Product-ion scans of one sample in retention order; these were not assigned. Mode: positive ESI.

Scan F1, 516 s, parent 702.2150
87.043 8745; 167.053 1831; 195.149 1797; 209.015 2169; 223.068 2915; 227.036 1254; 233.184 1356; 239.093 1492; 281.053 1763; 285.012 1831; 299.067 2440; 355.013 1593; 355.066 3289; 356.065 2034; 357.210 1458; 359.022 3457; 365.134 2812; 371.100 8340; 372.105 2407; 431.077 1356; 445.113 1898; 446.114 1932; 675.451 1526; 698.453 6172; 698.953 10000; 699.449 6611; 699.969 3086; 700.464 2169

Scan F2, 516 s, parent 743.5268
87.041 2087; 99.079 2962; 115.072 2996; 117.090 6362; 157.104 2256; 157.123 1986; 173.118 2053; 186.126 2862; 233.176 3568; 331.224 2592; 337.110 2559; 380.242 3534; 389.258 3198; 409.270 4005; 438.288 3265; 447.294 4072; 467.805 4207; 505.340 3131; 554.870 2053; 563.376 4882; 621.417 3030; 622.415 2087; 737.499 3803; 738.513 2862; 741.501 4240; 741.866 2256; 741.983 4411; 743.528 10000

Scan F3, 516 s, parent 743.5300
87.043 6509; 99.081 5518; 117.091 6826; 175.133 4207; 184.069 2380; 215.146 2539; 233.179 3333; 273.187 4644; 305.874 3850; 313.198 2620; 325.229 2301; 371.253 2341; 380.248 3533; 389.258 2460; 409.271 3730; 438.291 6030; 496.831 3572; 563.379 3015; 621.422 2659; 661.467 2500; 679.468 3333; 680.462 2739; 737.502 6943; 741.494 7935; 741.537 4207; 741.900 3293; 741.995 5874; 743.528 10000

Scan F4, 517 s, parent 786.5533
87.046 2739; 88.049 954; 115.074 1508; 117.090 2676; 157.098 954; 176.135 1447; 215.145 2339; 228.128 892; 295.179 954; 302.209 1046; 313.198 1077; 327.743 954; 331.228 2215; 337.106 2739; 338.108 1508; 365.137 2339; 505.337 1630; 679.468 1046; 727.487 1108; 770.980 985; 782.584 923; 783.055 2000; 783.206 923; 783.546 2154; 784.054 8217; 784.150 923; 784.571 10000; 784.933 1108

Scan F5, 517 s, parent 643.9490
83.084 1250; 99.082 1641; 101.071 1328; 115.071 1094; 133.085 1328; 157.123 1797; 213.065 977; 235.157 977; 246.996 977; 247.833 1992; 267.174 977; 283.254 1055; 285.180 977; 299.080 1406; 322.725 1094; 337.106 1914; 359.173 1289; 403.244 1250; 621.439 1133; 623.421 1719; 623.925 1367; 640.411 10000; 640.919 3711; 641.417 3438; 641.460 1953; 641.923 3359; 642.436 1641; 643.945 7109

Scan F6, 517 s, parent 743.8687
87.043 4457; 99.082 5999; 108.087 3089; 115.076 2421; 117.092 2281; 157.105 2141; 175.131 6455; 273.181 2984; 286.857 2808; 291.224 2316; 302.207 2597; 304.221 2281; 363.912 2105; 371.231 2141; 383.263 2246; 389.250 2947; 409.266 3511; 467.302 3859; 496.330 4913; 583.886 2737; 621.415 4352; 679.463 2457; 737.492 3228; 740.501 2597; 741.468 2808; 741.529 2597; 741.988 2984; 743.867 10000

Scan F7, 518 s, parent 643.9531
89.047 1646; 99.077 5190; 157.124 5190; 158.966 2849; 175.135 1582; 177.120 1962; 188.072 1898; 199.076 2152; 206.139 1962; 215.176 1709; 264.181 3987; 274.040 1582; 277.080 1582; 284.196 1582; 337.071 1709; 337.105 2532; 338.113 1646; 477.299 2279; 487.309 1646; 552.052 1962; 595.343 1646; 623.946 1709; 640.406 9683; 640.919 5884; 641.413 3923; 641.465 2974; 641.905 1582; 643.959 10000

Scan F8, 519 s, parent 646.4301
86.933 325; 88.048 314; 99.077 639; 101.085 325; 157.118 662; 171.017 348; 200.123 336; 205.086 538; 206.136 762; 229.142 448; 233.178 594; 235.159 370; 236.196 303; 264.181 594; 283.160 415; 307.096 303; 337.101 4541; 380.258 325; 411.767 325; 432.780 381; 587.089 336; 587.543 314; 634.646 314; 643.425 336; 643.944 2029; 644.446 1412; 644.669 392; 646.428 10000

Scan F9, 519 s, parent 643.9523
87.031 1406; 88.048 1459; 99.083 3801; 117.090 4583; 140.070 1666; 145.103 1510; 157.122 5625; 206.144 1406; 233.168 1875; 235.164 2188; 273.205 1666; 322.226 1979; 337.101 1979; 343.121 1927; 352.246 1459; 365.136 1615; 403.284 1459; 540.630 1719; 582.636 1666; 585.266 1510; 640.410 10000; 640.915 7500; 641.437 9116; 641.673 1666; 641.931 5103; 641.967 2969; 642.115 1562; 643.955 7446

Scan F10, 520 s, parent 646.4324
90.976 549; 99.082 1826; 139.073 816; 157.124 860; 163.917 505; 172.978 371; 175.132 549; 188.867 386; 235.159 490; 264.179 593; 264.866 386; 293.702 534; 332.840 430; 337.106 6783; 338.103 860; 365.135 1543; 371.247 401; 387.103 505; 430.287 608; 460.303 401; 469.265 371; 476.255 430; 562.622 430; 623.415 653; 623.896 386; 643.946 1839; 644.453 3041; 646.424 10000

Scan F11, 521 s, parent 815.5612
81.032 460; 87.044 445; 99.080 546; 101.097 343; 115.075 349; 117.091 1609; 175.133 912; 186.126 536; 215.147 796; 233.176 556; 244.166 330; 267.183 322; 273.192 471; 337.101 393; 351.225 400; 363.906 296; 389.257 257; 438.286 304; 447.298 289; 467.309 380; 496.335 296; 545.364 278; 563.380 356; 679.459 338; 727.978 421; 813.081 1475; 813.589 1615; 815.564 10000

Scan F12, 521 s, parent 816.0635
99.078 419; 101.096 392; 108.087 327; 117.091 738; 175.137 567; 186.121 290; 215.156 507; 233.176 714; 302.206 304; 331.232 295; 337.104 738; 360.250 327; 371.231 443; 389.255 488; 438.289 447; 447.296 359; 496.328 424; 525.354 369; 583.393 313; 621.415 373; 639.457 318; 641.432 572; 750.028 295; 812.587 401; 813.096 1129; 813.587 1410; 814.088 871; 816.063 10000

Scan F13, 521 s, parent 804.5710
99.082 2607; 108.085 1472; 115.073 1993; 117.089 10000; 137.111 1565; 157.125 2117; 175.132 6934; 186.126 1871; 195.152 1718; 215.151 4019; 233.176 4172; 234.176 1227; 244.163 1135; 272.178 2178; 273.184 2025; 291.213 1381; 302.205 1718; 313.193 1227; 337.109 1902; 389.248 1288; 407.297 1626; 429.287 1533; 430.280 1533; 432.678 1320; 556.403 1442; 744.827 1411; 745.184 1411; 802.895 1595

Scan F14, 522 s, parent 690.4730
101.095 377; 118.097 444; 137.109 457; 157.120 565; 164.912 377; 177.119 404; 189.146 377; 190.899 861; 205.045 363; 205.159 444; 206.109 390; 206.138 660; 235.164 552; 252.166 660; 322.709 538; 337.107 929; 374.946 444; 389.233 727; 439.302 552; 487.318 511; 669.989 390; 679.469 552; 679.977 444; 680.735 363; 686.464 363; 688.000 1198; 688.485 444; 690.471 10000

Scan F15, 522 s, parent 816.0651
81.030 379; 87.040 275; 99.080 293; 117.091 769; 157.122 411; 158.125 218; 175.129 336; 186.124 390; 233.173 229; 244.168 225; 302.205 215; 331.227 254; 337.102 340; 383.261 326; 409.279 290; 458.802 236; 465.327 304; 563.379 315; 679.470 422; 735.489 275; 737.492 222; 795.541 236; 805.579 240; 813.087 1688; 813.586 1470; 814.082 926; 814.551 1277; 816.060 10000

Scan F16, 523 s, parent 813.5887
80.949 1129; 87.044 3307; 99.078 2179; 117.093 5643; 175.132 4935; 176.134 1654; 203.124 1470; 213.110 1312; 215.146 2125; 233.176 3412; 244.170 3307; 273.186 1339; 287.192 1496; 315.206 1312; 316.221 1129; 322.219 1286; 337.106 1129; 364.243 1864; 389.253 1548; 409.273 1837; 438.290 1496; 467.311 1260; 467.813 1575; 554.380 1339; 623.417 1496; 677.448 1548; 810.593 2651; 813.586 10000

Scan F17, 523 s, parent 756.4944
87.044 1864; 88.048 155; 99.079 231; 101.099 246; 115.078 181; 184.073 436; 203.128 413; 233.175 217; 258.170 190; 287.186 357; 316.200 161; 337.102 1039; 365.131 155; 399.239 179; 417.259 170; 475.292 237; 496.817 155; 704.959 158; 710.488 222; 733.493 556; 733.997 272; 734.505 149; 752.540 155; 754.014 3948; 754.188 269; 754.517 3909; 754.845 345; 756.496 10000

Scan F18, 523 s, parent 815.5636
87.045 276; 101.096 240; 117.090 695; 157.117 243; 175.131 545; 186.120 205; 215.144 343; 233.172 495; 244.166 337; 273.195 199; 291.215 202; 337.110 211; 338.115 170; 389.251 176; 418.294 205; 447.296 311; 467.318 173; 496.335 261; 505.336 199; 563.378 261; 641.939 196; 679.457 214; 804.583 176; 805.074 185; 812.067 185; 813.086 1764; 813.585 1759; 815.564 10000

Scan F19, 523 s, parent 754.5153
81.031 1461; 87.044 9741; 88.044 922; 115.075 922; 117.091 1322; 139.074 731; 145.085 852; 157.121 1200; 175.132 991; 203.090 817; 203.127 1305; 268.089 731; 287.182 748; 289.202 870; 311.187 887; 313.202 922; 337.104 1930; 417.251 1879; 457.274 887; 533.349 731; 662.446 974; 679.453 1061; 704.476 1200; 733.486 2296; 734.006 782; 734.486 1670; 752.051 1426; 754.516 10000

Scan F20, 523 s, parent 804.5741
87.046 798; 99.079 1218; 101.095 1530; 115.076 988; 117.091 10000; 157.115 744; 159.139 1339; 166.129 866; 175.134 6035; 186.127 2612; 195.152 825; 215.147 3992; 233.174 3328; 244.167 3152; 255.157 1015; 273.189 1759; 291.217 1719; 299.730 771; 302.211 1516; 329.261 798; 331.229 1881; 389.253 1055; 429.282 744; 487.324 1083; 505.342 880; 563.378 744; 621.427 731; 744.843 785

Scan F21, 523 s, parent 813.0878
81.031 1229; 99.083 1302; 115.076 1621; 117.093 4470; 157.123 2703; 175.132 4052; 176.133 1253; 197.118 1498; 215.149 1744; 233.176 2310; 234.176 1229; 302.225 1130; 338.110 1229; 342.216 1400; 349.257 1720; 421.247 1302; 438.288 1696; 447.291 1179; 496.326 1277; 525.354 2089; 525.858 1376; 563.385 1671; 584.392 1130; 738.500 1130; 783.754 1179; 795.547 1769; 805.074 2431; 813.083 10000

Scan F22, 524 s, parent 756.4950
81.032 218; 87.044 1077; 88.046 141; 117.090 165; 139.072 113; 145.084 158; 200.122 302; 203.130 661; 229.143 400; 255.155 153; 258.163 258; 316.202 141; 329.199 117; 337.104 558; 338.107 151; 503.318 122; 573.363 144; 683.088 117; 705.459 125; 733.492 455; 733.990 223; 746.697 117; 749.704 120; 753.951 292; 754.020 3735; 754.518 3018; 754.838 196; 756.495 10000

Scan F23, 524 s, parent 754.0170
81.033 444; 87.044 5303; 117.090 473; 145.079 493; 184.075 464; 200.123 473; 203.127 773; 229.143 599; 258.162 1246; 337.101 493; 341.192 444; 399.239 850; 457.288 464; 649.419 541; 678.429 628; 704.492 782; 704.964 483; 705.453 444; 707.461 415; 733.494 2832; 733.988 1971; 734.501 1343; 734.990 502; 747.488 464; 750.842 464; 751.548 1188; 752.048 754; 754.020 10000

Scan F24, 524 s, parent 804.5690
81.030 659; 87.044 914; 115.073 1116; 117.091 10000; 166.127 833; 175.134 4583; 176.137 806; 186.123 1237; 215.146 4180; 233.176 3091; 243.153 672; 244.165 1787; 270.713 900; 273.186 1049; 291.213 1747; 302.211 1425; 302.707 1116; 312.216 820; 313.207 779; 331.228 914; 371.240 753; 418.294 1022; 429.286 820; 505.334 847; 563.389 955; 679.455 712; 680.458 779; 737.490 699

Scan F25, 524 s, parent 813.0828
81.029 943; 99.080 1545; 108.087 757; 117.091 2876; 159.137 974; 175.132 2551; 189.013 757; 215.138 927; 233.170 1205; 255.152 974; 271.144 1267; 291.219 742; 313.190 1205; 331.215 865; 337.099 757; 389.260 1221; 437.293 912; 438.294 1299; 467.283 788; 496.321 711; 505.333 850; 555.384 1175; 582.379 757; 619.420 1129; 679.455 1345; 750.600 742; 810.623 1313; 813.089 10000

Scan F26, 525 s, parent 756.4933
81.030 183; 87.044 1144; 99.085 172; 101.094 121; 145.084 141; 184.076 125; 200.122 123; 203.127 397; 229.146 192; 233.180 106; 261.172 145; 292.216 97; 337.108 174; 365.135 115; 475.287 106; 652.436 112; 704.967 161; 707.457 150; 733.486 361; 734.001 231; 734.498 106; 753.022 148; 754.018 3325; 754.189 146; 754.522 2744; 754.850 123; 754.915 125; 756.495 10000

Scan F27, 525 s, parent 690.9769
99.077 1333; 145.053 500; 157.120 1017; 175.130 650; 206.142 917; 210.885 533; 322.211 433; 332.997 650; 344.364 517; 359.810 717; 447.250 500; 464.368 467; 488.338 634; 496.832 517; 506.326 500; 523.434 467; 525.062 450; 626.873 517; 643.442 567; 662.763 533; 679.471 583; 687.353 500; 687.479 934; 688.005 917; 688.458 883; 689.012 750; 689.448 1701; 690.971 10000

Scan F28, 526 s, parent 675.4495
87.045 374; 99.077 482; 147.056 410; 157.119 506; 175.132 1036; 177.121 398; 186.125 410; 206.145 422; 215.164 783; 239.993 422; 261.706 361; 264.193 518; 293.210 819; 337.103 5796; 338.106 410; 344.913 410; 365.138 10000; 366.138 1252; 467.826 398; 545.359 422; 609.701 494; 631.402 385; 649.634 470; 652.449 446; 672.971 1494; 673.168 374; 673.465 2241; 675.450 5483

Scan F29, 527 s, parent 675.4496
81.073 314; 87.038 354; 99.079 756; 101.072 274; 117.090 346; 138.012 322; 157.123 507; 190.905 282; 206.142 781; 233.170 475; 253.094 274; 300.199 322; 311.221 274; 322.737 322; 335.927 306; 337.107 5220; 365.136 5078; 366.141 1247; 367.405 370; 411.279 386; 503.310 314; 631.406 459; 672.451 394; 672.930 330; 672.974 2156; 673.474 1802; 673.623 370; 675.450 10000

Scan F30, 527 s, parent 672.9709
87.043 1428; 99.079 3606; 117.091 1394; 157.120 1973; 158.113 1122; 213.108 919; 216.168 1497; 228.139 1021; 231.210 919; 235.160 1769; 312.690 1055; 337.105 2279; 371.248 1157; 389.302 1293; 394.957 919; 429.277 2041; 445.280 1021; 474.272 1021; 475.288 1088; 592.436 1055; 631.424 1122; 631.924 1055; 669.439 3027; 669.935 5376; 670.435 3911; 670.484 2313; 670.954 3130; 672.971 10000

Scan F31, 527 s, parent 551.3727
81.030 1523; 82.942 1358; 147.054 947; 186.122 1811; 198.123 1029; 208.916 1194; 215.087 1276; 215.165 1029; 225.263 947; 244.168 3004; 269.263 1029; 291.206 1029; 296.255 1564; 298.345 2799; 299.302 988; 313.213 1976; 313.287 2223; 314.189 988; 331.225 2099; 337.104 2058; 395.971 1070; 487.325 988; 503.657 1235; 505.042 1235; 536.991 2223; 546.550 1317; 549.534 1440; 551.376 10000

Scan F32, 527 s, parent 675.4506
81.030 223; 87.044 342; 99.079 430; 117.088 285; 157.121 726; 158.127 264; 175.132 389; 177.125 249; 206.136 373; 233.171 415; 235.162 565; 238.141 223; 293.200 316; 322.225 223; 337.104 2017; 338.105 275; 339.314 213; 365.136 5703; 366.139 648; 371.250 368; 488.327 218; 550.090 233; 560.006 218; 652.951 264; 672.970 1965; 673.070 213; 673.473 1400; 675.450 10000

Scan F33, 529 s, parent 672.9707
117.089 2067; 157.122 1660; 158.129 1844; 177.118 1107; 233.170 1550; 235.158 1771; 236.134 1107; 241.200 1033; 273.199 1808; 314.278 1107; 337.102 2435; 365.128 1587; 366.141 1328; 390.788 1144; 407.149 1587; 487.314 1255; 555.882 1144; 603.418 1070; 623.409 1255; 641.164 1107; 652.444 2214; 654.423 1144; 669.433 3801; 669.674 1144; 669.934 6123; 670.446 3652; 670.960 4539; 672.970 10000

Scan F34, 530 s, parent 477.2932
80.951 3174; 91.009 3943; 91.054 2307; 147.115 3076; 153.067 3462; 166.094 2115; 171.097 2212; 190.881 2981; 221.045 2115; 224.121 2212; 253.040 4712; 254.048 2404; 255.283 2115; 278.854 2500; 309.108 4038; 310.112 3076; 320.294 2404; 327.108 3076; 337.111 5000; 365.165 6538; 396.056 2019; 421.155 1923; 421.235 10000; 430.860 2212; 474.332 2019; 474.396 2115; 475.280 5288; 475.376 2307

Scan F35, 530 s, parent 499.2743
87.041 720; 101.073 1118; 123.082 435; 140.003 530; 162.909 1288; 165.927 625; 190.904 947; 203.120 644; 208.912 493; 284.822 776; 285.816 852; 288.836 511; 329.134 682; 337.109 417; 415.027 398; 441.210 568; 442.889 398; 459.327 398; 460.324 417; 475.398 833; 480.998 398; 495.574 530; 496.474 398; 496.573 2311; 496.826 474; 497.287 814; 497.391 682; 499.277 10000

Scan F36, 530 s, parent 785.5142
87.042 1425; 88.048 444; 117.090 601; 124.087 432; 175.131 549; 184.072 771; 200.118 614; 203.121 497; 243.155 536; 303.183 444; 305.170 444; 337.102 457; 365.139 575; 371.239 654; 387.241 601; 389.263 432; 486.273 497; 504.244 471; 528.854 484; 643.355 497; 687.292 510; 698.972 510; 712.527 444; 762.509 837; 763.020 1543; 783.039 2209; 783.544 1882; 785.518 10000

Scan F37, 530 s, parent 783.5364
87.044 5342; 158.963 1205; 167.081 1326; 175.132 2208; 184.076 5864; 238.155 1887; 267.053 1405; 337.111 1445; 346.150 1486; 353.048 1245; 365.135 2089; 419.252 1285; 443.271 1887; 447.289 1245; 483.273 1245; 515.347 1245; 619.903 1285; 707.517 1445; 733.504 2208; 733.994 2571; 740.006 1768; 762.502 1847; 763.004 1285; 779.523 2089; 780.513 2208; 781.061 2971; 781.202 1285; 783.538 10000

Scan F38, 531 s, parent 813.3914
81.033 987; 87.043 2429; 101.097 1404; 115.071 854; 117.091 1613; 215.172 835; 233.176 968; 244.163 854; 267.182 721; 273.181 1177; 291.219 778; 325.213 721; 331.234 702; 337.069 797; 337.102 10000; 338.110 2847; 389.254 759; 409.267 892; 438.806 778; 468.318 759; 480.681 721; 505.320 930; 525.857 930; 564.376 1100; 621.427 721; 737.489 1385; 743.556 683; 779.505 702

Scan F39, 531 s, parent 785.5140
87.045 918; 101.094 264; 115.073 351; 117.088 234; 175.146 191; 184.076 307; 197.118 182; 203.127 450; 204.129 212; 233.177 208; 261.174 269; 287.179 199; 341.193 195; 349.229 173; 365.131 195; 647.392 173; 707.080 204; 734.003 208; 762.518 541; 763.021 667; 763.556 178; 781.551 277; 782.577 186; 782.672 256; 783.037 2881; 783.199 234; 783.541 3474; 785.516 10000

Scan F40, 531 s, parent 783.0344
87.044 7715; 117.091 2253; 157.125 1512; 159.136 1882; 200.120 1204; 203.128 3828; 233.181 1450; 254.816 1266; 270.214 1296; 311.220 988; 365.142 1173; 380.129 1266; 451.345 1019; 462.737 1173; 502.264 1420; 533.289 1357; 544.108 957; 648.440 1420; 658.281 1142; 689.490 1235; 756.504 957; 762.512 2284; 763.005 3057; 763.517 1543; 780.556 1852; 780.950 1111; 781.053 1759; 783.046 10000

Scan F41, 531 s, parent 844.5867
117.091 606; 137.106 515; 233.174 538; 255.171 458; 284.826 435; 337.105 927; 338.107 687; 365.131 1819; 387.225 400; 662.432 400; 711.393 435; 757.520 526; 757.982 400; 808.006 1591; 833.583 400; 840.894 892; 841.103 515; 841.245 1099; 841.587 916; 841.920 1041; 841.978 400; 842.112 2700; 842.250 663; 842.544 400; 842.605 1625; 842.845 412; 843.083 870; 844.583 10000

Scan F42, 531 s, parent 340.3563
83.086 383; 87.963 525; 90.973 312; 95.049 411; 95.087 326; 98.103 312; 100.074 312; 101.064 312; 105.034 255; 121.063 241; 127.151 241; 140.067 397; 154.164 298; 161.981 255; 163.052 369; 163.073 809; 183.111 355; 215.133 312; 240.225 284; 254.244 241; 284.300 255; 291.305 298; 300.294 638; 304.302 269; 322.323 355; 338.108 6367; 338.339 1234; 340.358 10000

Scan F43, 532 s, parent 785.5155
87.044 912; 101.095 249; 117.090 359; 145.087 159; 175.136 151; 200.120 318; 203.127 202; 229.143 128; 273.186 120; 287.180 290; 287.683 118; 302.206 141; 337.103 238; 359.253 151; 387.240 120; 417.249 138; 455.309 133; 733.489 167; 739.503 120; 762.518 402; 763.021 441; 763.507 318; 782.955 218; 783.039 2976; 783.188 123; 783.535 2076; 783.726 115; 785.515 10000

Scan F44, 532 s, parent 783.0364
81.030 699; 87.045 4224; 99.078 599; 117.090 970; 145.088 799; 200.116 728; 203.132 1141; 250.861 599; 282.090 670; 293.199 656; 337.110 613; 342.760 556; 445.255 613; 457.287 656; 698.986 627; 733.486 942; 734.003 1027; 734.447 627; 741.691 599; 762.514 2325; 763.013 1056; 763.510 1470; 779.556 1113; 780.441 699; 780.543 1826; 781.082 1270; 781.523 770; 783.039 10000

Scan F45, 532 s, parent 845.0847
87.041 367; 117.091 547; 157.105 218; 175.137 367; 204.156 205; 215.148 591; 291.217 268; 337.106 641; 365.139 423; 367.143 212; 601.410 199; 678.453 205; 789.029 268; 789.681 243; 794.222 199; 808.007 323; 815.123 237; 834.101 249; 839.168 205; 841.192 212; 841.257 554; 841.563 896; 842.111 2284; 842.255 660; 842.611 1332; 843.114 847; 843.566 691; 845.083 10000

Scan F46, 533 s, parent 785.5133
81.031 243; 87.044 916; 99.081 94; 146.088 96; 175.135 180; 184.077 151; 200.122 206; 203.125 172; 226.118 149; 233.164 92; 258.159 141; 261.168 120; 287.179 120; 316.208 157; 365.136 149; 374.253 92; 452.727 94; 733.998 113; 762.510 352; 763.022 528; 763.516 92; 764.011 161; 781.564 113; 783.038 2708; 783.380 132; 783.536 3042; 783.971 90; 785.515 10000

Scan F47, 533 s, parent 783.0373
87.044 4924; 101.070 587; 117.091 938; 145.083 512; 146.085 912; 175.134 1000; 203.128 1963; 206.141 550; 213.112 612; 229.142 612; 258.165 550; 284.809 525; 287.181 687; 345.237 562; 369.233 700; 385.133 575; 464.700 575; 733.991 500; 762.502 1687; 763.015 1913; 763.522 1913; 764.021 687; 780.098 637; 780.562 1750; 781.071 900; 783.035 10000

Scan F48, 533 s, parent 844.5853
117.091 453; 175.133 391; 176.125 167; 176.148 176; 215.136 154; 233.139 176; 233.171 325; 291.220 255; 313.196 479; 337.104 580; 338.111 198; 365.137 312; 366.133 158; 546.084 189; 585.515 202; 670.434 176; 757.030 163; 791.537 163; 807.991 589; 829.224 163; 840.897 351; 841.074 176; 841.574 207; 841.913 290; 842.095 1063; 842.459 259; 842.602 1234; 844.581 10000

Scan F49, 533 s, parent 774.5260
81.030 759; 87.044 10000; 88.038 355; 99.078 395; 117.092 345; 145.082 671; 200.121 572; 203.124 1528; 229.143 1470; 233.170 700; 234.179 464; 235.162 375; 251.187 355; 255.158 345; 258.168 612; 261.170 612; 287.695 325; 316.205 700; 337.105 513; 359.198 464; 378.257 355; 447.331 325; 591.371 483; 676.435 483; 766.503 651; 770.684 385; 771.021 621; 771.522 809

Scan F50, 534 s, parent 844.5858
81.031 204; 87.044 320; 117.093 710; 131.036 118; 175.133 435; 186.123 183; 215.145 219; 233.180 259; 244.170 251; 273.178 129; 302.208 160; 331.723 115; 337.107 414; 338.107 127; 365.133 242; 371.241 172; 418.797 134; 808.010 350; 840.902 291; 841.098 200; 841.236 284; 841.592 407; 841.914 376; 842.044 223; 842.104 1504; 842.261 195; 842.609 1854; 844.583 10000

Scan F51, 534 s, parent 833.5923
81.033 1030; 87.044 2178; 99.082 931; 115.072 1010; 117.091 10000; 157.103 1228; 157.120 1346; 175.134 8374; 176.140 1069; 186.123 2793; 215.147 5645; 233.179 3564; 244.167 1129; 270.709 931; 273.189 2910; 291.213 1565; 302.209 931; 313.198 1307; 315.200 911; 331.221 1722; 337.102 2356; 364.266 1010; 487.329 1821; 545.374 1050; 563.397 1109; 590.964 911; 621.443 1129; 680.464 1109

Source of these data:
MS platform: maXis
Study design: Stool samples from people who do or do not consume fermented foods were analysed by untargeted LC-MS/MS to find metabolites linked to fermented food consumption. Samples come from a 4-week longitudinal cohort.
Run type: blank
Data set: Danone fermentation study
Repository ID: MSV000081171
